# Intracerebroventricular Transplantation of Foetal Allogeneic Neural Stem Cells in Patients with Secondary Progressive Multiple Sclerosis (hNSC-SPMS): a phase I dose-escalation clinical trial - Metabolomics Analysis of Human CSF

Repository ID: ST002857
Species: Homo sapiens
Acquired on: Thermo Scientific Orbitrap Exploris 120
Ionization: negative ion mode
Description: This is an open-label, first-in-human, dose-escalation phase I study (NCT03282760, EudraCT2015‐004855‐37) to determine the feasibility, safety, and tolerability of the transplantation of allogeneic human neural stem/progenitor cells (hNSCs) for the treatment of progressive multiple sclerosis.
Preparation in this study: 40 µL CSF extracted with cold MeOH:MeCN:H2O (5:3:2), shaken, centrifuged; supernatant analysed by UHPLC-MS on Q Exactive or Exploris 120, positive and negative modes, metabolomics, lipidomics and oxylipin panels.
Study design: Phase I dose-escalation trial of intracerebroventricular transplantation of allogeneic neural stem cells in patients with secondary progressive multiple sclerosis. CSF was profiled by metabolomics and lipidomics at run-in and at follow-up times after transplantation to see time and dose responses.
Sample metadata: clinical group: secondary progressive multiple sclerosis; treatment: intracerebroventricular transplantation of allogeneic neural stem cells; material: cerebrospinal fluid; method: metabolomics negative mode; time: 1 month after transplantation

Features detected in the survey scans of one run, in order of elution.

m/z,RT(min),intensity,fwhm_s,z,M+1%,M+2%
641.1250,3.29,1.7e5,6,-,-,-
598.1168,3.29,6.6e5,5,-,-,-
802.1087,3.29,4.2e5,3,-,-,-
300.0435,3.29,3.6e5,2,-,-,-
652.1593,3.29,2.6e5,2,-,-,-
301.0411,3.29,1.5e5,1,-,-,-
745.1922,3.29,1.1e5,1,-,-,-
652.1223,3.30,5.4e5,2,-,-,-
957.1522,3.30,4.0e5,3,1,90,61
93.0013,3.30,3.8e5,2,-,-,-
670.1761,3.30,2.6e5,2,-,-,-
743.1937,3.30,2.4e5,4,-,-,-
160.0377,3.30,1.5e5,3,-,-,-
677.1445,3.30,1.4e5,1,-,-,-
689.1669,3.30,1.3e5,2,-,-,-
659.0984,3.30,1.2e5,1,-,-,-
225.0620,3.30,1.3e6,2,-,-,-
275.0543,3.30,4.0e5,2,-,-,-
160.9375,3.30,2.4e5,17,-,-,-
317.0548,3.30,1.1e5,2,-,-,-
74.9908,3.31,1.1e6,2,-,-,-
159.9393,3.31,1.0e6,20,-,-,-
641.1080,3.31,4.8e5,2,1,45,41
99.9257,3.31,4.0e5,6,-,-,-
359.0839,3.31,3.2e5,2,-,-,-
159.9425,3.31,2.3e5,5,-,-,-
277.0514,3.31,2.1e5,2,-,-,-
875.1445,3.31,1.7e5,2,-,-,-
803.1062,3.31,1.3e6,3,1,57,51
632.0791,3.31,7.7e5,4,-,-,-
795.1473,3.31,7.6e5,2,1,68,63
639.1281,3.31,7.3e5,5,1,59,-
956.1515,3.31,6.8e5,2,-,-,-
669.1752,3.31,6.3e5,2,-,-,-
150.0092,3.31,5.0e5,2,-,-,-
634.0759,3.31,4.2e5,4,1,52,-
100.9336,3.31,2.6e5,2,-,-,-
316.0573,3.31,2.4e5,2,-,-,-
751.1639,3.31,2.2e5,2,-,-,-
580.0715,3.31,2.1e5,2,-,-,-
419.1514,3.31,1.8e5,3,-,-,-
737.1426,3.31,1.8e5,2,-,-,-
512.3611,3.31,1.6e5,2,-,-,-
448.0643,3.31,1.2e5,4,-,-,-
389.0763,3.31,9.7e4,3,-,-,-
112.9550,3.31,9.4e4,3,-,-,-
670.1206,3.32,5.4e5,3,1,53,-
579.0702,3.32,2.6e5,3,-,-,-
599.1160,3.32,1.8e5,4,-,-,-
158.9118,3.32,9.9e4,3,-,-,-
801.1080,3.32,4.7e5,4,-,-,-
685.1156,3.32,3.8e5,2,-,-,-
433.0664,3.32,2.2e5,3,-,-,-
667.1411,3.32,2.0e5,2,1,65,-
687.1677,3.32,9.6e5,4,1,37,-
449.0779,3.32,7.9e5,2,1,30,-
669.1208,3.32,6.9e5,4,-,-,-
301.0057,3.32,5.2e5,2,-,-,-
519.1037,3.32,4.3e5,1,1,48,-
463.0955,3.32,4.2e5,2,-,-,-
491.0903,3.32,4.0e5,2,-,-,-
447.0644,3.32,3.6e5,2,-,-,-
735.1441,3.32,1.8e5,3,-,-,-
527.0879,3.32,1.7e5,2,-,-,-
125.8999,3.32,1.6e5,4,-,-,-
597.0828,3.32,1.0e5,3,-,-,-
80.9169,3.33,5.7e5,14,-,-,-
326.1879,3.33,1.5e5,5,-,-,-
293.1793,3.33,1.0e5,9,-,-,-
129.0558,3.33,8.7e4,2,-,-,-
103.0039,3.33,7.6e4,5,-,-,-
523.0619,3.33,2.2e5,4,-,-,-
631.0784,3.34,1.4e6,4,-,-,-
365.2648,3.34,1.0e6,2,-,-,-
633.0752,3.34,9.1e5,4,-,-,-
367.2619,3.34,3.5e5,2,-,-,-
597.0993,3.34,2.6e5,1,-,-,-
658.0975,3.34,2.5e5,4,-,-,-
166.9937,3.34,1.6e5,10,-,-,-
93.0206,3.34,1.6e5,5,-,-,-
115.0037,3.34,7.3e4,1,-,-,-
136.8917,3.35,1.3e6,1,-,-,-
824.1452,3.35,4.8e5,1,1,61,39
135.8948,3.35,4.4e5,1,-,-,-
132.9002,3.35,2.8e5,1,-,-,-
596.1027,3.35,2.7e5,1,-,-,-
269.2486,3.35,4.7e5,2,-,-,-
587.3392,3.35,2.8e5,1,-,-,-
792.5316,3.35,2.5e5,4,-,-,-
677.5497,3.35,2.2e5,3,-,-,-
443.2420,3.35,1.4e5,4,-,-,-
569.3287,3.35,1.3e5,2,-,-,-
819.5937,3.35,8.6e4,2,-,-,-
653.4591,3.35,8.4e4,3,-,-,-
627.5571,3.36,2.6e5,2,1,56,-
589.3359,3.36,1.9e5,2,-,-,-
429.2130,3.36,1.7e5,2,-,-,-
365.1642,3.36,1.6e5,4,-,-,-
425.3630,3.36,1.0e5,2,-,-,-
277.1844,3.36,8.8e4,4,-,-,-
261.9846,3.36,8.7e4,1,-,-,-
173.0455,3.36,6.7e4,4,-,-,-
533.4064,3.36,1.2e6,5,1,39,9
455.2315,3.36,5.8e5,1,1,26,-
533.3518,3.36,4.4e5,2,1,28,-
519.3907,3.36,3.1e5,4,-,-,-
641.5726,3.36,2.8e5,2,1,55,-
750.5444,3.36,2.8e5,2,1,49,-
614.5447,3.36,2.5e5,2,-,-,-
467.2867,3.36,2.0e5,4,-,-,-
593.3732,3.36,1.9e5,4,-,-,-
701.5941,3.36,1.9e5,2,1,44,-
281.2488,3.36,1.8e5,2,-,-,-
873.6497,3.36,1.6e5,2,-,-,-
742.5389,3.36,1.3e5,2,-,-,-
340.2032,3.36,1.2e5,4,-,-,-
524.1118,3.36,1.1e5,8,-,-,-
785.6703,3.36,1.1e5,1,-,-,-
171.1027,3.36,9.3e4,5,-,-,-
149.0608,3.36,9.0e4,3,-,-,-
465.3070,3.36,7.6e4,6,-,-,-
611.3288,3.36,7.1e4,1,-,-,-
876.5049,3.36,7.0e4,6,-,-,-
283.2642,3.37,1.4e6,2,1,21,-
297.1530,3.37,4.2e5,4,-,-,-
473.3851,3.37,4.2e5,2,-,-,-
683.5828,3.37,2.7e5,2,1,52,-
256.2363,3.37,1.4e5,7,-,-,-
729.5524,3.37,1.2e5,1,-,-,-
611.3835,3.37,1.2e5,3,-,-,-
778.5761,3.37,1.2e5,2,-,-,-
820.5626,3.37,1.2e5,3,-,-,-
163.0400,3.37,1.1e5,3,-,-,-
618.4847,3.37,9.6e4,2,-,-,-
611.5258,3.37,9.2e4,2,-,-,-
551.3625,3.37,8.9e4,2,-,-,-
337.3111,3.37,7.4e4,2,-,-,-
831.6934,3.37,1.5e5,2,1,55,-
420.2960,3.37,7.5e4,2,-,-,-
613.5414,3.37,4.5e5,2,-,-,-
396.2853,3.37,2.1e5,2,-,-,-
520.3937,3.37,1.2e5,5,-,-,-
677.4483,3.37,9.4e4,2,-,-,-
757.5654,3.37,8.6e4,1,-,-,-
817.1565,3.37,6.7e4,5,-,-,-
477.2892,3.38,1.6e5,3,-,-,-
617.4822,3.38,1.4e5,3,-,-,-
655.4217,3.38,1.3e5,1,1,55,-
242.0561,3.38,8.4e4,2,-,-,-
372.0657,3.38,6.6e4,4,-,-,-
136.8631,3.38,1.9e5,1,-,-,-
731.0668,3.38,1.5e5,3,1,66,55
588.3412,3.38,1.1e5,3,-,-,-
373.0631,3.38,7.4e4,2,-,-,-
821.1165,3.39,7.2e5,2,1,71,56
822.1662,3.39,4.2e5,1,1,72,43
536.3809,3.39,1.2e5,5,-,-,-
136.8917,3.39,1.0e6,2,-,-,-
857.0929,3.39,6.5e5,1,1,66,73
135.8948,3.39,3.4e5,2,-,-,-
371.0657,3.39,2.4e5,2,-,-,-
132.9002,3.39,1.5e5,2,-,-,-
419.1513,3.39,1.4e5,2,-,-,-
137.8919,3.39,1.3e5,1,-,-,-
161.9136,3.39,8.7e4,2,-,-,-
441.2632,3.39,8.5e4,1,-,-,-
421.1486,3.39,8.4e4,1,-,-,-
886.1112,3.39,8.0e4,1,-,-,-
241.0389,3.39,7.2e4,2,-,-,-
242.0598,3.39,6.6e4,3,-,-,-
141.0169,3.40,5.1e5,2,-,-,-
275.0543,3.40,2.4e5,3,-,-,-
631.0785,3.40,1.3e5,2,1,52,-
595.1554,3.40,1.1e5,3,1,41,-
136.8631,3.40,2.0e5,1,-,-,-
583.1010,3.40,1.5e5,4,-,-,-
306.2010,3.40,7.6e4,3,-,-,-
567.0885,3.41,9.1e4,6,-,-,-
582.1404,3.41,8.0e4,3,-,-,-
668.1417,3.41,6.8e4,4,-,-,-
735.1441,3.41,1.1e5,2,1,44,43
136.8632,3.42,1.8e5,1,-,-,-
738.1237,3.42,8.2e4,3,-,-,-
902.5219,3.42,7.9e4,4,1,66,-
729.1780,3.42,1.2e6,4,1,52,42
897.1853,3.42,1.0e6,7,1,88,41
836.1873,3.42,7.9e5,6,1,45,-
581.1040,3.42,7.2e5,5,1,37,-
875.1605,3.42,6.6e5,5,1,30,-
952.1253,3.42,4.5e5,6,-,-,-
269.2486,3.42,3.4e5,2,1,23,-
611.1329,3.42,2.3e5,4,1,57,38
748.1897,3.42,1.4e5,4,-,-,-
367.2435,3.42,1.3e5,14,-,-,-
160.9115,3.42,8.2e4,14,-,-,-
818.1780,3.43,1.5e5,5,-,-,-
423.0741,3.43,1.4e5,6,-,-,-
956.1221,3.43,7.6e4,8,-,-,-
80.9169,3.44,4.7e5,10,-,-,-
900.1816,3.44,2.0e5,7,-,-,-
